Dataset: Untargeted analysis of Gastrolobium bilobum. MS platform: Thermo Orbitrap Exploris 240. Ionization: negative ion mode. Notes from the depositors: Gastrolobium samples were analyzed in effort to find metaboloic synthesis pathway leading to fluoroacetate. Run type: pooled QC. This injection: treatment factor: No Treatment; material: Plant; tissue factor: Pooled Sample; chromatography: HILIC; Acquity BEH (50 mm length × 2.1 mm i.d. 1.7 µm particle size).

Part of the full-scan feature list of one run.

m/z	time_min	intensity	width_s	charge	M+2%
363.0701	1.45	2.9e4	2	-	-
252.0514	1.45	4.6e5	2	1	-
209.0666	1.45	1.1e5	3	-	-
102.9319	1.45	1.1e5	10	-	-
93.0206	1.45	3.1e4	2	-	-
173.9262	1.46	4.0e5	5	-	-
669.1672	1.46	2.1e5	4	-	-
230.1034	1.46	2.0e5	1	-	-
237.0404	1.46	1.9e5	2	-	-
202.9289	1.46	1.7e5	1	-	-
216.0513	1.46	8.4e4	3	-	-
483.1539	1.46	7.3e4	1	-	-
158.9391	1.46	6.2e4	4	-	-
737.1552	1.46	5.8e4	3	-	-
121.0295	1.46	5.4e4	2	-	-
174.9263	1.46	5.0e4	2	-	-
165.0191	1.46	3.7e4	2	-	-
223.9085	1.46	3.7e4	4	-	-
224.0645	1.46	3.6e4	3	-	-
459.1540	1.46	3.5e4	3	-	-
687.1605	1.46	4.1e5	4	-	-
175.0612	1.46	3.4e5	7	-	-
287.0083	1.46	3.3e5	2	-	-
719.1499	1.46	2.6e5	1	1	-
129.9364	1.46	2.5e5	5	-	-
228.0877	1.46	1.6e5	1	-	-
343.1398	1.46	1.1e5	1	-	-
373.0446	1.46	9.2e4	4	-	-
281.9144	1.46	5.8e4	2	-	-
130.9365	1.46	3.6e4	3	-	-
659.1384	1.47	4.6e5	5	1	42
311.0563	1.47	4.1e5	1	-	-
515.1200	1.47	7.0e4	2	-	-
199.0379	1.47	5.6e4	2	-	-
182.0211	1.47	5.3e4	6	-	-
262.9760	1.47	3.7e4	14	-	-
221.0667	1.47	1.9e5	3	-	-
297.0770	1.47	6.5e4	1	-	-
317.0553	1.47	4.9e4	1	-	-
254.0235	1.47	3.2e4	3	-	-
